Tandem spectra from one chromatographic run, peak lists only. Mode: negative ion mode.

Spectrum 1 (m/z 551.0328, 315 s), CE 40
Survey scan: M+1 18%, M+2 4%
Peak m/z | int
:-: | :-:
333.677 | 0.03
304.941 | 0.06
223.019 | 0.04
222.937 | 0.04
203.087 | 0.88
202.079 | 1.00
201.071 | 0.38
141.017 | 0.31
110.881 | 0.03
59.014 | 0.31

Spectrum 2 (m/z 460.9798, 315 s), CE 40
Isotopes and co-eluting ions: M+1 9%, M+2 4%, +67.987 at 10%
Peak m/z | int
:-: | :-:
296.973 | 0.23
214.970 | 0.26
203.087 | 0.79
203.028 | 0.03
202.079 | 1.00
201.071 | 0.30
201.027 | 0.03
200.980 | 0.03
184.960 | 0.08
78.959 | 0.10
59.014 | 0.16
57.896 | 0.03

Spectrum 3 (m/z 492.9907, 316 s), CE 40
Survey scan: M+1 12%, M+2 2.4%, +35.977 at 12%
Peak m/z | int
:-: | :-:
328.985 | 0.18
246.981 | 0.19
223.022 | 0.03
203.087 | 0.91
202.079 | 1.00
201.071 | 0.38
141.017 | 0.20
77.074 | 0.03
59.014 | 0.23

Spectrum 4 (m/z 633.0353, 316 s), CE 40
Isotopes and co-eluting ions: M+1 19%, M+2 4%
Peak m/z | int
:-: | :-:
468.951 | 0.03
402.975 | 0.03
386.943 | 0.03
370.928 | 0.03
317.982 | 0.03
305.023 | 0.05
304.941 | 0.07
223.021 | 0.05
222.938 | 0.05
203.087 | 0.86
202.079 | 1.00
201.071 | 0.32
141.017 | 0.21
116.972 | 0.05
59.014 | 0.16

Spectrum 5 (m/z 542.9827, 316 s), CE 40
Peak m/z | int
:-: | :-:
378.976 | 0.05
357.866 | 0.03
296.975 | 0.12
214.970 | 0.13
203.087 | 0.80
202.079 | 1.00
201.072 | 0.36
127.062 | 0.02
78.959 | 0.03
59.014 | 0.06
58.918 | 0.02

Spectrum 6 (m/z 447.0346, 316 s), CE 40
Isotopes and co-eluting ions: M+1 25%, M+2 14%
Peak m/z | int
:-: | :-:
283.028 | 0.05
282.958 | 0.05
203.087 | 0.85
202.103 | 0.05
202.079 | 1.00
201.072 | 0.40
201.026 | 0.31
200.954 | 0.05
126.142 | 0.03
122.945 | 0.03
59.014 | 0.16

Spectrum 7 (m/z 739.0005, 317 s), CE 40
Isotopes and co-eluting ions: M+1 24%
Peak m/z | int
:-: | :-:
418.377 | 0.03
410.990 | 0.10
328.985 | 0.10
246.982 | 0.18
246.899 | 0.03
203.087 | 0.90
202.079 | 1.00
201.071 | 0.39
141.017 | 0.14
59.014 | 0.12

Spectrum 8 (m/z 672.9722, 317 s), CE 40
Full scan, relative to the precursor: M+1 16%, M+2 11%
Peak m/z | int
:-: | :-:
443.891 | 0.03
410.987 | 0.07
402.057 | 0.03
328.985 | 0.15
246.981 | 0.14
240.743 | 0.03
203.087 | 0.84
202.079 | 1.00
201.071 | 0.33
153.916 | 0.03
141.017 | 0.13
59.014 | 0.08

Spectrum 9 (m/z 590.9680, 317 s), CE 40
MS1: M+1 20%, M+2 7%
Peak m/z | int
:-: | :-:
511.781 | 0.03
328.986 | 0.09
246.981 | 0.15
203.087 | 0.77
202.079 | 1.00
201.071 | 0.40
141.017 | 0.16
93.075 | 0.03
59.014 | 0.18

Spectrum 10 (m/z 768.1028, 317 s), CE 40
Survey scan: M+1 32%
Peak m/z | int
:-: | :-:
698.242 | 0.03
606.855 | 0.05
591.911 | 0.04
515.941 | 0.04
203.087 | 0.97
202.079 | 1.00
201.071 | 0.50
170.981 | 0.03
78.959 | 0.06
77.074 | 0.03

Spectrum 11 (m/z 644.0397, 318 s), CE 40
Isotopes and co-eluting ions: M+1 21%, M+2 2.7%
Peak m/z | int
:-: | :-:
633.736 | 0.03
584.015 | 0.05
562.035 | 0.07
539.997 | 0.03
490.013 | 0.04
469.984 | 0.12
448.003 | 0.12
429.993 | 0.09
334.933 | 0.06
312.949 | 0.13
294.940 | 0.04
238.913 | 0.04
211.002 | 0.09
210.978 | 0.03
203.087 | 0.82
202.079 | 1.00
201.072 | 0.35
180.908 | 0.05
148.965 | 0.04
134.047 | 0.47
96.969 | 0.03
78.959 | 0.54

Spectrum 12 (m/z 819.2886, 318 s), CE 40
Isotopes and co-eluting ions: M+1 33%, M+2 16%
Peak m/z | int
:-: | :-:
543.923 | 0.03
442.236 | 0.04
418.245 | 0.03
203.087 | 0.89
202.079 | 1.00
201.071 | 0.38
172.994 | 0.04
113.025 | 0.03
87.009 | 0.04

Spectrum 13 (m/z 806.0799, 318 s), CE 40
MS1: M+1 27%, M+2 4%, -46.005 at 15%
Peak m/z | int
:-: | :-:
770.428 | 0.04
706.061 | 0.09
614.992 | 0.03
551.992 | 0.10
491.964 | 0.06
478.960 | 0.05
469.988 | 0.12
245.777 | 0.04
238.910 | 0.05
203.087 | 0.83
202.079 | 1.00
201.070 | 0.37
168.926 | 0.03
134.047 | 0.56
78.959 | 0.24

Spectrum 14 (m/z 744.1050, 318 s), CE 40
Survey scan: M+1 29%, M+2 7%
Peak m/z | int
:-: | :-:
562.033 | 0.18
448.004 | 0.03
312.952 | 0.05
203.087 | 0.90
202.079 | 1.00
202.054 | 0.04
201.072 | 0.40
190.220 | 0.03
147.866 | 0.03
141.979 | 0.03
134.048 | 0.06
78.959 | 0.24

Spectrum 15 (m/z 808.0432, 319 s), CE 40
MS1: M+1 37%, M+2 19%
Peak m/z | int
:-: | :-:
741.922 | 0.03
606.003 | 0.08
584.014 | 0.06
469.980 | 0.05
248.203 | 0.02
203.087 | 0.75
202.079 | 1.00
201.072 | 0.35
180.908 | 0.06
134.048 | 0.23
78.959 | 0.20
78.942 | 0.03

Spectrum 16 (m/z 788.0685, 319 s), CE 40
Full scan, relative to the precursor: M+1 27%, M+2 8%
Peak m/z | int
:-: | :-:
728.045 | 0.05
706.065 | 0.18
592.994 | 0.09
571.012 | 0.04
478.959 | 0.08
456.976 | 0.04
333.181 | 0.04
203.087 | 0.93
202.079 | 1.00
201.072 | 0.41
180.905 | 0.03
142.060 | 0.03
134.047 | 0.22
78.959 | 0.29

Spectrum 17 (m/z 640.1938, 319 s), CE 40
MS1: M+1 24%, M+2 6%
Peak m/z | int
:-: | :-:
533.225 | 0.03
467.772 | 0.03
462.020 | 0.03
203.087 | 0.77
202.079 | 1.00
201.071 | 0.41
61.988 | 0.76

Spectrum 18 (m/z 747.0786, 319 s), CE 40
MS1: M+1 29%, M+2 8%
Peak m/z | int
:-: | :-:
701.689 | 0.03
625.026 | 0.04
598.649 | 0.04
540.056 | 0.14
448.004 | 0.22
408.013 | 0.04
346.060 | 0.04
328.046 | 0.07
312.948 | 0.04
272.957 | 0.04
211.003 | 0.04
203.087 | 0.89
202.079 | 1.00
202.056 | 0.06
201.072 | 0.39
158.926 | 0.05
134.048 | 0.15
96.969 | 0.04
78.959 | 0.35

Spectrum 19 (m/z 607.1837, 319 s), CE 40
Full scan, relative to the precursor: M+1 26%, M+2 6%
Peak m/z | int
:-: | :-:
203.087 | 0.94
202.079 | 1.00
202.054 | 0.03
201.072 | 0.39
175.189 | 0.03
129.963 | 0.03
93.874 | 0.03
61.988 | 0.76

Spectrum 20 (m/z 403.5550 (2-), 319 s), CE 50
Peak m/z | int
:-: | :-:
273.647 | 0.03
203.087 | 0.89
202.079 | 1.00
201.072 | 0.37
158.926 | 0.04
153.835 | 0.03
134.048 | 0.08
114.784 | 0.03
111.541 | 0.03
101.297 | 0.03
96.970 | 0.04
95.822 | 0.03
78.959 | 0.24
76.432 | 0.03
61.989 | 0.09
53.316 | 0.03

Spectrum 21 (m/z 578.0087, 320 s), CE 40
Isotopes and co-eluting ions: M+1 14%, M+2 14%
Peak m/z | int
:-: | :-:
505.988 | 0.07
463.980 | 0.14
445.970 | 0.04
346.058 | 0.10
328.926 | 0.07
211.003 | 0.07
203.087 | 0.84
202.079 | 1.00
201.071 | 0.35
192.993 | 0.03
134.048 | 0.11
96.970 | 0.12
78.959 | 0.58
52.036 | 0.03

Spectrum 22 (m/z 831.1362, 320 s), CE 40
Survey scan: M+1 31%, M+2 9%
Peak m/z | int
:-: | :-:
580.046 | 0.08
562.035 | 0.68
540.053 | 0.15
520.019 | 0.05
490.014 | 0.11
448.004 | 0.45
429.993 | 0.09
346.055 | 0.13
328.046 | 0.10
312.950 | 0.27
294.939 | 0.08
240.929 | 0.05
211.001 | 0.20
203.087 | 0.61
202.079 | 0.69
201.072 | 0.28
192.991 | 0.04
158.925 | 0.04
146.046 | 0.04
134.047 | 0.25
96.970 | 0.13
78.959 | 1.00

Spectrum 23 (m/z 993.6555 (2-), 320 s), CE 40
Peak m/z | int
:-: | :-:
738.978 | 0.03
540.054 | 0.25
408.012 | 0.04
328.045 | 0.05
279.455 | 0.03
272.959 | 0.06
203.087 | 0.91
202.079 | 1.00
201.071 | 0.42
158.925 | 0.09
136.023 | 0.04
134.047 | 0.06
78.959 | 0.21
76.966 | 0.03
71.393 | 0.03
60.571 | 0.03
57.650 | 0.03

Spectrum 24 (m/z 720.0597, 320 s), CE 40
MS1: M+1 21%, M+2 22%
Peak m/z | int
:-: | :-:
598.014 | 0.04
540.053 | 0.06
448.005 | 0.13
393.391 | 0.03
281.135 | 0.03
244.751 | 0.03
206.201 | 0.03
203.087 | 0.87
202.079 | 1.00
201.072 | 0.39
134.048 | 0.07
124.948 | 0.03
78.959 | 0.12

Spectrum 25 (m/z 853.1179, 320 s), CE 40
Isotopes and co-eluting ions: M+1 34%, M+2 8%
Peak m/z | int
:-: | :-:
732.073 | 0.19
548.631 | 0.03
470.991 | 0.05
469.986 | 0.11
448.003 | 0.07
430.995 | 0.04
313.953 | 0.04
312.953 | 0.12
238.911 | 0.03
211.002 | 0.08
207.125 | 0.03
203.087 | 0.83
202.079 | 1.00
201.072 | 0.32
146.046 | 0.05
135.051 | 0.04
134.047 | 0.17
125.919 | 0.03
78.959 | 0.50

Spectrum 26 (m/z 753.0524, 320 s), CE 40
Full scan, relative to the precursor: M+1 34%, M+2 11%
Peak m/z | int
:-: | :-:
753.057 | 0.06
746.397 | 0.03
656.396 | 0.03
639.020 | 0.09
626.800 | 0.03
621.014 | 0.07
606.909 | 0.05
598.344 | 0.03
487.685 | 0.03
448.009 | 0.05
442.145 | 0.03
346.056 | 0.04
314.091 | 0.03
312.950 | 0.09
211.002 | 0.05
203.087 | 0.96
202.079 | 1.00
201.072 | 0.33
134.047 | 0.15
96.970 | 0.03
78.959 | 0.36

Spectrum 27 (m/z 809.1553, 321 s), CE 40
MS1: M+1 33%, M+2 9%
Peak m/z | int
:-: | :-:
579.192 | 0.03
540.052 | 0.06
505.968 | 0.04
246.117 | 0.03
203.087 | 0.98
202.079 | 1.00
201.071 | 0.41
195.967 | 0.04
158.926 | 0.06
78.959 | 0.18

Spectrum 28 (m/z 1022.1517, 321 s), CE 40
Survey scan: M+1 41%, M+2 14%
Peak m/z | int
:-: | :-:
771.065 | 0.07
753.052 | 0.88
639.019 | 0.15
621.006 | 0.06
559.056 | 0.06
448.004 | 0.25
429.995 | 0.12
371.922 | 0.05
346.056 | 0.09
312.949 | 0.34
294.941 | 0.05
287.977 | 0.06
269.965 | 0.06
211.001 | 0.16
203.087 | 0.95
202.079 | 1.00
201.071 | 0.41
198.919 | 0.05
180.907 | 0.06
134.047 | 0.54
96.970 | 0.08
78.959 | 0.81

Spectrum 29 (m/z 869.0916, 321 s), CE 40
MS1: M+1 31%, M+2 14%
Peak m/z | int
:-: | :-:
747.050 | 0.07
664.981 | 0.04
606.209 | 0.04
486.703 | 0.03
485.958 | 0.05
448.004 | 0.05
417.071 | 0.03
312.949 | 0.05
211.002 | 0.04
203.087 | 0.94
202.079 | 1.00
201.071 | 0.49
134.047 | 0.12
126.169 | 0.03
115.912 | 0.03
82.056 | 0.03
78.959 | 0.18

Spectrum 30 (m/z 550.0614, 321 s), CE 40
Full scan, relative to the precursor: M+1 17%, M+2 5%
Peak m/z | int
:-: | :-:
550.064 | 0.25
359.045 | 1.00
203.087 | 0.47
202.079 | 0.55
201.072 | 0.22
168.028 | 0.77
150.017 | 0.02
140.033 | 0.04
100.041 | 0.11

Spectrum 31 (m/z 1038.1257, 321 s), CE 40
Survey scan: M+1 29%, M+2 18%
Peak m/z | int
:-: | :-:
769.023 | 0.07
611.631 | 0.03
456.523 | 0.03
312.953 | 0.03
219.244 | 0.03
203.087 | 0.85
202.079 | 1.00
201.072 | 0.34
134.048 | 0.08
78.959 | 0.11

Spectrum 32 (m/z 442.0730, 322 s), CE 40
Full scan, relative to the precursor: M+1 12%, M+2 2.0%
Peak m/z | int
:-: | :-:
273.038 | 1.00
241.012 | 0.13
203.087 | 0.32
202.079 | 0.41
201.071 | 0.14
158.925 | 0.02
110.985 | 0.31
78.959 | 0.29

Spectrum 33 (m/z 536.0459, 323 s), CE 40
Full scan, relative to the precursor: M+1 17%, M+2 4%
Peak m/z | int
:-: | :-:
536.046 | 0.22
478.813 | 0.03
359.046 | 0.08
345.030 | 0.46
228.196 | 0.03
203.087 | 0.83
202.978 | 0.03
202.079 | 1.00
201.071 | 0.41
168.028 | 0.31
154.013 | 0.11
64.073 | 0.03

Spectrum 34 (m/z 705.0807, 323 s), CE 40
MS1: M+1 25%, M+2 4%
Peak m/z | int
:-: | :-:
536.045 | 0.05
501.551 | 0.03
359.045 | 0.05
345.028 | 0.06
301.311 | 0.03
203.087 | 0.84
202.079 | 1.00
201.072 | 0.41
183.843 | 0.03
168.028 | 0.07
146.046 | 0.04
132.030 | 0.09
60.037 | 0.03

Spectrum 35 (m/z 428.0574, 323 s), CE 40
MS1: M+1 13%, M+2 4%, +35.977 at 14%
Peak m/z | int
:-: | :-:
273.038 | 0.90
266.795 | 0.03
241.012 | 0.11
203.087 | 0.90
202.079 | 1.00
201.071 | 0.35
132.030 | 0.20
129.047 | 0.03
110.985 | 0.31
88.041 | 0.04
78.959 | 0.23

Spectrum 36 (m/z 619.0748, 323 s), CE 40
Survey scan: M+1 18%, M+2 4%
Peak m/z | int
:-: | :-:
345.029 | 0.08
273.038 | 0.10
241.751 | 0.03
229.090 | 0.03
219.085 | 0.03
203.087 | 0.78
202.079 | 1.00
201.071 | 0.31
174.043 | 0.03
168.028 | 0.03
147.187 | 0.02
110.986 | 0.04
104.928 | 0.03

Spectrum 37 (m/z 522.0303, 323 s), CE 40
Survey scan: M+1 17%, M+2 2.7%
Peak m/z | int
:-: | :-:
522.034 | 0.29
424.008 | 0.09
345.029 | 0.24
331.014 | 0.35
203.087 | 0.83
202.977 | 0.03
202.079 | 1.00
201.071 | 0.35
195.161 | 0.03
176.936 | 0.05
168.028 | 0.18
158.926 | 0.40
154.012 | 0.29
150.042 | 0.06
116.110 | 0.03
78.959 | 0.26
55.972 | 0.03

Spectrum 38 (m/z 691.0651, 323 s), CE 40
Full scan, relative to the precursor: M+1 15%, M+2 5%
Peak m/z | int
:-: | :-:
691.056 | 0.03
536.040 | 0.04
522.029 | 0.04
501.673 | 0.03
345.031 | 0.10
331.013 | 0.04
203.087 | 0.78
202.977 | 0.03
202.079 | 1.00
201.072 | 0.38
168.028 | 0.04
154.012 | 0.04
146.046 | 0.05
132.030 | 0.15
88.041 | 0.04

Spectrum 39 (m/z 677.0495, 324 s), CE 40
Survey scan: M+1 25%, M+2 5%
Peak m/z | int
:-: | :-:
654.337 | 0.03
543.949 | 0.07
522.031 | 0.10
508.012 | 0.04
345.031 | 0.08
331.013 | 0.20
323.035 | 0.07
309.023 | 0.03
288.920 | 0.03
216.117 | 0.03
203.087 | 1.00
202.079 | 0.98
201.071 | 0.35
179.915 | 0.03
168.028 | 0.04
154.013 | 0.11
132.030 | 0.44
115.003 | 0.04
88.041 | 0.12

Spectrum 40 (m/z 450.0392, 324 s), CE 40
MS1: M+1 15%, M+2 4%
Peak m/z | int
:-: | :-:
321.075 | 0.03
273.037 | 0.10
209.991 | 0.02
203.087 | 0.81
202.103 | 0.06
202.079 | 1.00
201.071 | 0.37
157.164 | 0.03
78.959 | 0.04

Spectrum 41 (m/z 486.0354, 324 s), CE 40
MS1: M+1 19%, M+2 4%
Peak m/z | int
:-: | :-:
369.028 | 0.03
337.712 | 0.03
331.014 | 0.05
309.021 | 0.05
220.057 | 0.03
203.087 | 0.92
202.079 | 1.00
201.071 | 0.39
169.071 | 0.03
169.022 | 0.03
154.012 | 0.04
132.030 | 0.55
114.020 | 0.04
88.041 | 0.18

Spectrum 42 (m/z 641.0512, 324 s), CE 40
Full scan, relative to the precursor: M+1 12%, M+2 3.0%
Peak m/z | int
:-: | :-:
543.060 | 0.05
442.222 | 0.03
300.818 | 0.03
227.932 | 0.03
203.087 | 0.89
203.051 | 0.04
202.103 | 0.06
202.079 | 1.00
201.071 | 0.41
132.030 | 0.04
94.997 | 0.08
76.971 | 0.03

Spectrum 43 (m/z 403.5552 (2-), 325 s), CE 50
Peak m/z | int
:-: | :-:
432.000 | 0.03
203.087 | 0.81
202.079 | 1.00
201.071 | 0.45
177.325 | 0.03
158.926 | 0.06
146.989 | 0.03
134.047 | 0.16
122.934 | 0.04
121.726 | 0.03
106.228 | 0.03
86.937 | 0.03
78.959 | 0.44
76.508 | 0.03
61.988 | 0.08
60.509 | 0.03
58.788 | 0.03
52.450 | 0.03

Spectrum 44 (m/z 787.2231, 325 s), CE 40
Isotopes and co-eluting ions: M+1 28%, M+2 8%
Peak m/z | int
:-: | :-:
716.815 | 0.03
632.206 | 0.21
611.567 | 0.03
606.938 | 0.03
549.807 | 0.03
442.912 | 0.03
290.088 | 0.06
278.896 | 0.03
203.087 | 1.00
202.079 | 0.98
201.071 | 0.44
87.009 | 0.06

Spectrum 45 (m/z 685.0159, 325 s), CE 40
Peak m/z | int
:-: | :-:
651.609 | 0.04
331.014 | 0.12
296.072 | 0.03
203.087 | 0.90
202.979 | 0.03
202.079 | 1.00
201.072 | 0.46
154.013 | 0.08

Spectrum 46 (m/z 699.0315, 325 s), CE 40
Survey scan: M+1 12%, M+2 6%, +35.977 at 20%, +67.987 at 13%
Peak m/z | int
:-: | :-:
683.034 | 0.03
590.104 | 0.04
345.029 | 0.07
331.012 | 0.06
203.087 | 0.87
202.079 | 1.00
201.072 | 0.36
201.031 | 0.03
154.013 | 0.06

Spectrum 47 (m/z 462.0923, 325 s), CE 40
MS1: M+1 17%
Peak m/z | int
:-: | :-:
462.092 | 0.23
342.053 | 0.03
240.162 | 0.03
203.087 | 0.81
202.079 | 1.00
201.071 | 0.38
152.987 | 0.03
132.030 | 0.10
103.887 | 0.03
96.960 | 0.07
50.016 | 0.03

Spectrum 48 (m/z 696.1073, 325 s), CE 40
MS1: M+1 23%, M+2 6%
Peak m/z | int
:-: | :-:
696.107 | 0.23
406.790 | 0.03
272.961 | 0.04
203.087 | 0.96
202.079 | 1.00
201.071 | 0.42
158.925 | 0.08
134.047 | 0.03
96.970 | 0.08
87.122 | 0.03
78.959 | 0.28

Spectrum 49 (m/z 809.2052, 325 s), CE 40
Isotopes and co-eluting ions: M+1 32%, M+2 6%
Peak m/z | int
:-: | :-:
689.164 | 0.07
632.208 | 0.05
341.278 | 0.03
203.087 | 0.91
202.079 | 1.00
202.059 | 0.02
201.072 | 0.40
87.009 | 0.06

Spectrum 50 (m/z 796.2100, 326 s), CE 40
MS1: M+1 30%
Peak m/z | int
:-: | :-:
632.203 | 0.05
556.783 | 0.03
394.218 | 0.03
328.122 | 0.03
254.912 | 0.03
203.087 | 0.89
202.103 | 0.04
202.079 | 1.00
201.071 | 0.39
135.165 | 0.03
113.025 | 0.04
87.009 | 0.08
83.014 | 0.03
59.014 | 0.03
58.948 | 0.03
54.062 | 0.03

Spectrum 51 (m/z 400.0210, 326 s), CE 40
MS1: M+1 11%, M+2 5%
Peak m/z | int
:-: | :-:
368.806 | 0.04
236.016 | 0.29
203.087 | 0.91
202.079 | 1.00
201.072 | 0.38
154.012 | 0.46

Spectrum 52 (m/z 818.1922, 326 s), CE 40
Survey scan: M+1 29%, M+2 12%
Peak m/z | int
:-: | :-:
203.087 | 0.92
202.079 | 1.00
201.927 | 0.04
201.072 | 0.40
199.883 | 0.03
59.014 | 0.04

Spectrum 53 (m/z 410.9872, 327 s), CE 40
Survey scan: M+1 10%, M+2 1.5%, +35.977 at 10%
Peak m/z | int
:-: | :-:
328.985 | 0.04
247.082 | 0.04
246.981 | 0.17
203.087 | 0.78
202.079 | 1.00
201.071 | 0.38
162.125 | 0.04
141.017 | 0.17
128.112 | 0.03
110.978 | 0.03
92.056 | 0.03
78.959 | 0.03
59.014 | 0.18

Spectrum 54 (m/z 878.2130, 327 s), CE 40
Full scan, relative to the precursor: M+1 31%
Peak m/z | int
:-: | :-:
494.396 | 0.03
483.908 | 0.03
319.712 | 0.03
203.087 | 0.84
202.079 | 1.00
201.071 | 0.45

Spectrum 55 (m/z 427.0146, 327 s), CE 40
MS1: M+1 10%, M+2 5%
Peak m/z | int
:-: | :-:
345.018 | 0.06
246.982 | 0.06
203.087 | 0.86
202.079 | 1.00
201.072 | 0.40
159.834 | 0.03
141.017 | 0.11
96.970 | 0.04
78.959 | 0.07
68.944 | 0.03
59.014 | 0.13

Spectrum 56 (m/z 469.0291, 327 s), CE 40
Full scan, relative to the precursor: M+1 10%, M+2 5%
Peak m/z | int
:-: | :-:
461.413 | 0.04
386.943 | 0.04
363.895 | 0.04
242.066 | 0.03
240.907 | 0.04
203.087 | 0.95
202.977 | 0.04
202.079 | 1.00
201.072 | 0.46
153.870 | 0.04
141.017 | 0.19
80.935 | 0.04
59.014 | 0.23

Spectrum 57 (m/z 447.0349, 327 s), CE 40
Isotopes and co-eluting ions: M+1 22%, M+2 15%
Peak m/z | int
:-: | :-:
384.287 | 0.03
282.959 | 0.07
219.083 | 0.04
203.087 | 0.81
202.079 | 1.00
201.071 | 0.39
201.026 | 0.25
200.956 | 0.05
165.846 | 0.03
60.958 | 0.03
59.014 | 0.15

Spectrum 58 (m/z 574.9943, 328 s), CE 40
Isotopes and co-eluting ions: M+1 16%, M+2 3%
Peak m/z | int
:-: | :-:
341.748 | 0.03
328.985 | 0.12
246.982 | 0.10
203.087 | 0.80
202.079 | 1.00
202.056 | 0.07
201.071 | 0.38
141.017 | 0.10
59.014 | 0.11

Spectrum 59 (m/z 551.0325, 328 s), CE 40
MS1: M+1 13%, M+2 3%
Peak m/z | int
:-: | :-:
415.332 | 0.03
386.946 | 0.05
234.918 | 0.03
203.087 | 0.92
203.051 | 0.04
202.079 | 1.00
201.072 | 0.39
141.017 | 0.20
92.968 | 0.03
61.023 | 0.03
59.014 | 0.15

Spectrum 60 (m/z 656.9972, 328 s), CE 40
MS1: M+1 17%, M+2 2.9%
Peak m/z | int
:-: | :-:
465.897 | 0.03
448.762 | 0.03
410.989 | 0.09
328.985 | 0.07
246.982 | 0.11
203.087 | 0.86
202.079 | 1.00
201.072 | 0.34
201.026 | 0.04
165.965 | 0.03
141.018 | 0.08
83.053 | 0.03
72.064 | 0.03
59.014 | 0.09

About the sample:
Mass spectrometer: Thermo Orbitrap Exploris 120
Preparation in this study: Cells extracted with cold 80% methanol, sonicated, dried and reconstituted. HILIC (Z-HILIC) LC with Orbitrap Exploris 120, negative ESI, full scan m/z 70-1050 at 120000 resolution, data-dependent MS2.
Run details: run type: pooled QC; chromatography: HILIC; Atlantis Premier BEH Z-HILIC Column (2.1 × 100 mm, 1.7 μm); material: Tumor cells
Data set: Metabolic Flux Analysis of Glycolysis and the Pentose Phosphate Pathway Using U-¹³C-Glucose Stable Isotope Tracing in Wild-type and sgTIGAR HT-29 Cl.16E Cells
Repository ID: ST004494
